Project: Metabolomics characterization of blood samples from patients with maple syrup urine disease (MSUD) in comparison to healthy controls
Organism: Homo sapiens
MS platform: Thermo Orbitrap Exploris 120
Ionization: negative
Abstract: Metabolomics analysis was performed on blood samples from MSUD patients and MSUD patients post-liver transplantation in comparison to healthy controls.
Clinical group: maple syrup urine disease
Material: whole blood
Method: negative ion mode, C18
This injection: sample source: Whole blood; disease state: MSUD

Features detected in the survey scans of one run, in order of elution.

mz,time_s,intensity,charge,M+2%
490.217,121,5.9e4,-,-
246.895,121,5.3e4,-,-
416.976,121,4.8e4,-,-
255.197,121,1.6e5,-,-
257.176,121,1.4e5,-,-
525.199,121,7.6e4,-,-
183.139,121,4.9e4,-,-
322.947,121,4.8e4,-,-
351.120,121,6.6e4,-,-
216.922,121,4.9e4,-,-
339.120,121,4.1e4,-,-
194.082,121,2.5e5,-,-
489.213,121,1.7e5,-,-
335.223,121,1.1e5,-,-
300.852,121,1.0e5,-,-
325.120,121,8.3e4,-,-
160.943,121,6.0e4,-,-
123.902,121,4.4e4,-,-
267.114,122,6.9e5,1,-
98.939,122,5.6e5,-,-
448.174,122,4.3e5,-,-
517.130,122,3.8e5,1,-
513.122,122,3.5e5,1,-
219.875,122,2.9e5,-,-
171.139,122,2.6e5,1,-
428.874,122,2.1e5,-,-
430.871,122,1.7e5,-,-
557.129,122,1.4e5,1,-
421.155,122,1.3e5,-,-
262.096,122,1.2e5,-,-
471.196,122,1.2e5,-,-
426.877,122,1.1e5,-,-
488.895,122,8.4e4,-,-
490.892,122,7.5e4,-,-
432.868,122,7.1e4,-,-
253.145,122,6.5e4,-,-
520.200,122,6.2e4,-,-
337.133,122,6.1e4,-,-
316.908,122,5.9e4,-,-
485.104,122,5.1e4,-,-
251.132,122,2.1e5,-,-
114.949,122,1.3e5,-,-
457.204,122,8.5e4,-,-
194.853,122,6.7e4,-,-
485.199,122,6.5e4,-,-
163.037,122,6.3e4,-,-
207.139,122,5.1e4,-,-
486.898,122,4.3e4,-,-
128.950,122,5.1e5,-,-
132.943,122,2.8e5,-,-
241.181,122,1.3e5,-,-
283.137,122,1.2e5,-,-
311.982,122,6.7e4,-,-
423.152,122,4.3e4,-,-
301.239,122,4.0e4,-,-
413.197,122,4.3e5,1,-
215.922,122,3.8e5,-,-
371.153,122,3.1e5,1,-
102.932,122,3.1e5,-,-
415.160,122,6.1e4,-,-
325.239,122,5.1e4,-,-
67.807,122,5.1e4,-,-
356.205,122,4.6e4,-,-
213.866,122,4.5e4,-,-
359.242,123,5.7e5,1,-
89.024,123,5.0e5,-,-
358.245,123,2.7e5,-,-
314.238,123,2.6e5,1,107
353.231,123,1.6e5,-,-
251.993,123,8.5e4,-,-
516.273,123,6.2e4,-,-
337.239,123,5.2e4,-,-
238.948,123,4.6e4,-,-
130.087,123,4.3e4,-,-
185.911,123,1.9e5,-,-
132.948,123,1.0e5,-,-
339.215,123,7.5e4,-,-
231.896,123,7.1e4,-,-
499.215,123,6.7e4,-,-
243.917,123,4.4e4,-,-
313.079,123,5.0e5,-,-
225.150,123,1.4e5,-,-
583.257,123,1.3e5,-,-
150.026,123,9.4e4,-,-
453.139,123,7.0e4,-,-
297.047,123,6.2e4,-,-
514.259,123,5.0e4,-,-
112.052,123,4.4e4,-,-
293.140,124,2.8e5,1,-
449.174,124,2.4e5,1,37
476.192,124,1.0e5,-,-
414.979,124,1.0e5,-,-
91.022,124,1.0e5,-,-
314.078,124,8.8e4,-,-
227.074,124,4.7e4,-,-
68.002,124,4.3e4,-,-
113.926,124,9.2e4,-,-
159.943,124,8.2e4,-,-
117.919,124,7.3e4,-,-
362.197,124,6.3e4,-,-
